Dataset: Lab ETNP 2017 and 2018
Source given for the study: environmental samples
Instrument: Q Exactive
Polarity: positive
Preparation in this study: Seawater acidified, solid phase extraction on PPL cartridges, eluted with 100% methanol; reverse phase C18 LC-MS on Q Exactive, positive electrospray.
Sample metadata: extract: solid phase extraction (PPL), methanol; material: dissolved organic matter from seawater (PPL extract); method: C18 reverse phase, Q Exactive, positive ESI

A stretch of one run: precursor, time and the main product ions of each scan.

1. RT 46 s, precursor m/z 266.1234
266.121[1.00] 248.112[0.95] 234.097[0.16] 230.103[0.38] 212.092[0.13] 198.076[0.05] 170.081[0.12] 153.055[0.05] 144.065[0.06] 82.065[0.06]

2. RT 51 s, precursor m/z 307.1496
307.153[1.00] 289.140[0.51] 271.129[0.23] 253.118[0.14] 152.071[0.12] 128.071[0.11] 126.055[0.11] 110.060[0.13] 95.049[0.09] 82.065[0.06]

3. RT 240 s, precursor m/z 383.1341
383.139[0.86] 366.161[0.62] 366.115[0.56] 365.123[1.00] 347.114[0.69] 337.128[0.59] 319.118[0.69] 301.107[0.58] 273.112[0.54] 259.096[0.54]

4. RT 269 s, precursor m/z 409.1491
409.152[1.00] 391.139[0.70] 377.130[0.41] 373.125[0.35] 363.145[0.36] 345.135[0.54] 331.119[0.49] 313.107[0.34] 299.127[0.39] 285.112[0.45]

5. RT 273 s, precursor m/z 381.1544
364.138[0.52] 363.147[1.00] 349.138[0.63] 345.134[0.62] 317.138[0.79] 303.124[0.61] 299.127[0.57] 257.116[0.69] 229.122[0.54] 215.107[0.57]

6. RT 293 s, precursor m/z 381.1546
381.158[1.00] 363.145[0.97] 349.136[0.66] 317.139[0.84] 303.123[0.65] 299.127[0.61] 285.112[0.61] 271.133[0.64] 257.117[0.65] 215.107[0.61]

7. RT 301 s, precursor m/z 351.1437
351.148[1.00] 333.135[0.78] 319.124[0.44] 315.122[0.40] 305.138[0.60] 287.128[0.72] 273.112[0.47] 259.131[0.44] 245.116[0.51] 227.107[0.45]

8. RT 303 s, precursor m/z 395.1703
395.176[0.91] 378.160[0.71] 377.163[1.00] 363.156[0.61] 359.150[0.83] 331.154[0.82] 317.140[0.64] 313.143[0.71] 299.128[0.69] 271.133[0.73]

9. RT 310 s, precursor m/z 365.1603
365.164[1.00] 347.150[0.84] 333.142[0.61] 329.139[0.55] 305.139[0.44] 301.143[0.70] 287.128[0.63] 259.105[0.64] 255.138[0.52] 241.122[0.52]

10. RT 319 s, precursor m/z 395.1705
395.174[1.00] 377.163[0.98] 359.149[0.80] 331.154[0.89] 317.139[0.82] 313.143[0.65] 299.128[0.80] 271.133[0.82] 257.117[0.66] 243.102[0.65]

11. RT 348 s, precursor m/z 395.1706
395.173[0.91] 377.160[1.00] 359.149[0.71] 331.154[0.94] 317.138[0.86] 313.143[0.75] 299.128[0.80] 271.133[0.97] 257.117[0.91] 201.091[0.67]

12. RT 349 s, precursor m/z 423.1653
423.168[1.00] 405.151[0.50] 359.148[0.34] 345.134[0.49] 327.123[0.34] 299.127[0.39] 285.112[0.35] 257.117[0.36] 253.122[0.34] 239.107[0.35]

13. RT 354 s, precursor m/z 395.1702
395.174[0.83] 377.160[1.00] 359.149[0.57] 345.134[0.56] 331.154[0.70] 317.138[0.71] 299.127[0.72] 271.133[0.68] 257.117[0.60] 229.122[0.54]

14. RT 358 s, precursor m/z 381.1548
381.152[1.00] 363.141[0.76] 349.130[0.61] 317.138[0.68] 303.122[0.97] 285.112[0.71] 257.117[0.69] 243.138[0.59] 243.102[0.61] 215.107[0.69]

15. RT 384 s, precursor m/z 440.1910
423.159[0.87] 405.200[0.98] 405.145[1.00] 391.136[0.66] 387.184[0.74] 377.157[0.61] 373.126[0.52] 359.188[0.47] 359.147[0.57] 345.132[0.71]

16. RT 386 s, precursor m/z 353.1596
353.156[0.58] 335.149[0.76] 293.138[0.57] 289.143[0.56] 275.127[1.00] 261.112[0.52] 247.133[0.68] 229.122[0.70] 215.107[0.68] 173.096[0.57]

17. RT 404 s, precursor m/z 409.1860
391.177[0.91] 359.150[0.64] 345.170[0.58] 331.154[1.00] 313.143[0.79] 299.128[0.62] 285.148[0.75] 271.133[0.83] 253.122[0.58] 225.128[0.62]

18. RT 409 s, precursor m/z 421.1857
403.173[1.00] 385.161[0.48] 357.169[0.52] 343.154[0.53] 329.138[0.48] 315.159[0.56] 297.148[0.63] 283.133[0.59] 269.154[0.47] 255.140[0.50]

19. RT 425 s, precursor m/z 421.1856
421.192[1.00] 403.172[0.35] 343.153[0.34] 325.143[0.24] 315.158[0.20] 283.132[0.21] 255.138[0.21] 241.122[0.21] 227.107[0.20] 223.112[0.19]

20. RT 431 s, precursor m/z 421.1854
421.190[1.00] 403.173[0.25] 389.159[0.17] 357.168[0.23] 343.154[0.30] 329.175[0.18] 325.143[0.19] 301.144[0.18] 283.133[0.22] 237.128[0.19]

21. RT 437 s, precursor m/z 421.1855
421.189[1.00] 403.170[0.23] 389.158[0.25] 357.169[0.22] 343.154[0.36] 325.143[0.24] 311.163[0.20] 297.148[0.20] 283.132[0.25] 241.122[0.20]

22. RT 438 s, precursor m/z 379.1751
379.178[1.00] 361.164[0.67] 347.149[0.45] 329.137[0.50] 301.143[0.72] 283.133[0.51] 273.148[0.57] 255.138[0.55] 241.122[0.69] 171.117[0.46]

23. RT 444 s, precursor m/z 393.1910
393.196[1.00] 375.180[0.84] 343.154[0.58] 329.174[0.66] 315.159[0.86] 297.148[0.71] 287.164[0.59] 283.133[0.60] 269.153[0.73] 255.137[0.75]

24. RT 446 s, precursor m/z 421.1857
421.189[1.00] 403.172[0.26] 375.179[0.28] 357.170[0.24] 343.153[0.28] 297.148[0.20] 283.133[0.20] 269.153[0.18] 241.122[0.18] 237.127[0.17]

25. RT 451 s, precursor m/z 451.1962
433.188[0.80] 419.170[1.00] 341.138[0.68] 313.143[0.68] 295.133[0.64] 267.138[0.66] 253.123[0.79] 183.116[0.62] 121.101[0.61] 107.086[0.61]

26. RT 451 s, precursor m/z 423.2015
423.204[1.00] 405.192[0.41] 373.163[0.54] 345.170[0.45] 327.160[0.56] 313.145[0.46] 299.165[0.53] 285.148[0.42] 285.112[0.40] 171.117[0.44]

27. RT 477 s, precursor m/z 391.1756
391.171[0.76] 373.164[0.28] 359.148[0.19] 331.154[0.18] 327.159[0.19] 313.143[0.21] 285.148[0.20] 271.133[0.18] 253.123[0.20] 149.023[1.00]

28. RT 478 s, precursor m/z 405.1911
405.194[1.00] 387.179[0.31] 373.164[0.24] 359.186[0.30] 345.170[0.24] 327.159[0.31] 299.164[0.20] 267.137[0.21] 253.122[0.21] 225.127[0.21]

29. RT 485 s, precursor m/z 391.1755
391.172[0.86] 373.202[0.17] 373.163[0.20] 359.149[0.20] 313.180[0.19] 313.143[0.21] 285.148[0.18] 253.122[0.21] 225.128[0.20] 149.023[1.00]

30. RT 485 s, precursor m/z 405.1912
405.194[1.00] 387.179[0.21] 373.164[0.20] 369.169[0.16] 345.169[0.20] 327.159[0.29] 313.143[0.21] 299.164[0.18] 285.148[0.24] 281.153[0.20]

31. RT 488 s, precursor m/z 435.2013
435.207[1.00] 417.188[0.23] 357.169[0.19] 343.153[0.23] 339.159[0.14] 311.165[0.16] 283.133[0.15] 241.123[0.21] 187.112[0.16] 159.117[0.15]

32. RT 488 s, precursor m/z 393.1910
393.194[1.00] 375.181[0.37] 361.165[0.43] 347.185[0.45] 343.153[0.41] 315.158[0.49] 297.149[0.37] 273.148[0.31] 259.133[0.30] 255.139[0.44]

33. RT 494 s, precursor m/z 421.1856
421.183[1.00] 389.159[0.21] 325.181[0.13] 297.148[0.14] 283.169[0.13] 241.123[0.14] 199.113[0.13] 173.096[0.15] 145.101[0.13] 133.101[0.15]

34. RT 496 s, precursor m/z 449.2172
449.220[1.00] 431.205[0.21] 417.192[0.39] 371.184[0.57] 339.159[0.37] 297.149[0.22] 133.101[0.22] 131.086[0.20] 121.065[0.20] 93.070[0.21]

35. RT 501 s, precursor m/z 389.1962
389.202[1.00] 371.187[0.25] 357.170[0.23] 339.158[0.22] 329.174[0.27] 325.180[0.27] 311.164[0.23] 269.154[0.22] 157.101[0.23] 107.086[0.24]

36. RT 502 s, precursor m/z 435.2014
435.205[1.00] 417.188[0.18] 403.173[0.24] 357.169[0.19] 343.154[0.18] 339.159[0.10] 325.143[0.10] 297.148[0.17] 199.112[0.14] 109.065[0.10]

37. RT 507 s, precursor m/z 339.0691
339.069[0.06] 334.064[0.19] 316.053[1.00] 306.068[0.13] 298.042[0.19] 288.057[0.38] 270.047[0.05] 261.149[0.08] 102.970[0.11] 84.960[0.85]

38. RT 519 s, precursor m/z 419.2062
401.194[0.50] 387.180[1.00] 359.184[0.52] 341.174[0.65] 327.159[0.48] 323.165[0.99] 299.163[0.92] 239.142[0.44] 197.133[0.46] 187.112[0.46]

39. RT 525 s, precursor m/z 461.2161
461.221[1.00] 443.204[0.09] 351.160[0.07] 341.172[0.07] 305.154[0.07] 295.171[0.09] 223.148[0.08] 159.117[0.08] 135.080[0.07] 107.086[0.10]

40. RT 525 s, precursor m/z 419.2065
401.194[0.48] 387.140[0.47] 369.167[0.86] 359.185[0.52] 341.174[1.00] 327.158[0.50] 295.169[0.47] 225.127[0.48] 201.127[0.47] 171.116[0.52]

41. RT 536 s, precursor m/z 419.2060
419.210[1.00] 401.193[0.19] 387.182[0.11] 373.200[0.10] 369.168[0.12] 355.193[0.09] 327.159[0.12] 323.164[0.11] 299.162[0.11] 281.153[0.20]

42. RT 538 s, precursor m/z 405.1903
405.187[1.00] 373.161[0.09] 331.154[0.10] 327.195[0.11] 327.158[0.09] 299.165[0.09] 295.133[0.10] 225.126[0.15] 183.117[0.09] 171.117[0.09]

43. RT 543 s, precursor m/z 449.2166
449.221[1.00] 417.188[0.12] 413.191[0.11] 189.092[0.10] 157.102[0.10] 133.101[0.11] 121.101[0.10] 119.085[0.11] 107.086[0.10] 105.070[0.09]

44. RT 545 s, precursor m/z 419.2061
419.211[1.00] 401.234[0.21] 369.167[0.10] 341.174[0.09] 334.214[0.10] 189.091[0.09] 149.096[0.21] 135.080[0.09] 133.101[0.09] 121.101[0.09]

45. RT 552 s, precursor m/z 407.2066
407.210[1.00] 357.169[0.14] 329.174[0.21] 315.159[0.13] 283.135[0.12] 269.153[0.21] 269.116[0.13] 198.150[0.22] 183.117[0.12] 170.155[0.19]

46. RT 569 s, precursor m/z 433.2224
433.228[1.00] 415.207[0.14] 327.196[0.12] 281.155[0.20] 183.117[0.13] 173.097[0.12] 171.117[0.12] 157.102[0.13] 95.086[0.12] 93.070[0.14]

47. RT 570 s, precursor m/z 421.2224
421.228[1.00] 389.196[0.22] 311.164[0.13] 297.185[0.21] 293.155[0.13] 283.168[0.19] 157.101[0.17] 133.101[0.23] 109.065[0.13] 95.086[0.21]

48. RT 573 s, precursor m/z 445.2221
445.225[1.00] 427.248[0.09] 325.180[0.15] 293.154[0.09] 149.096[0.10] 145.101[0.09] 121.101[0.09] 107.085[0.18] 105.070[0.08] 81.070[0.08]

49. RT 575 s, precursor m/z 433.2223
433.228[1.00] 415.206[0.10] 341.175[0.10] 197.132[0.10] 169.101[0.17] 161.096[0.10] 159.117[0.16] 145.101[0.09] 119.086[0.22] 95.085[0.10]

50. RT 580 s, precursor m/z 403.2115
403.215[1.00] 371.185[0.23] 357.207[0.25] 353.175[0.23] 325.180[0.22] 311.164[0.22] 307.169[0.24] 283.169[0.13] 171.117[0.14] 119.086[0.22]

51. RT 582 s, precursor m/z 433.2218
433.228[1.00] 401.193[0.26] 383.224[0.15] 337.180[0.27] 295.170[0.25] 187.111[0.15] 173.096[0.16] 157.101[0.23] 121.101[0.16] 107.086[0.33]

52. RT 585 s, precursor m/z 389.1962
389.193[1.00] 371.223[0.15] 371.185[0.14] 357.169[0.13] 339.160[0.12] 311.164[0.15] 269.154[0.17] 153.091[0.12] 133.101[0.13] 107.086[0.13]

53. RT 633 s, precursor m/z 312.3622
312.362[1.00] 280.235[0.02] 280.141[0.33] 252.146[0.47] 251.143[0.06] 224.115[0.02] 223.107[0.25] 222.105[0.06] 142.131[0.02] 81.070[0.02]

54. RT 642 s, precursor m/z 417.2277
383.201[0.81] 355.206[0.22] 327.138[1.00] 323.179[0.14] 308.155[0.12] 295.112[0.10] 281.133[0.09] 267.117[0.36] 167.086[0.29] 91.054[0.11]

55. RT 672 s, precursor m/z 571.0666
571.066[0.33] 491.140[0.84] 489.142[0.79] 463.146[0.29] 435.078[1.00] 433.080[0.97] 409.217[0.85] 350.203[0.53] 335.179[0.50] 321.164[0.29]

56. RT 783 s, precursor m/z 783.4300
783.430[1.00] 555.221[0.62] 522.461[0.01] 453.286[0.02] 329.028[0.19] 288.996[0.02] 273.179[0.07] 270.985[0.11] 198.965[0.02]
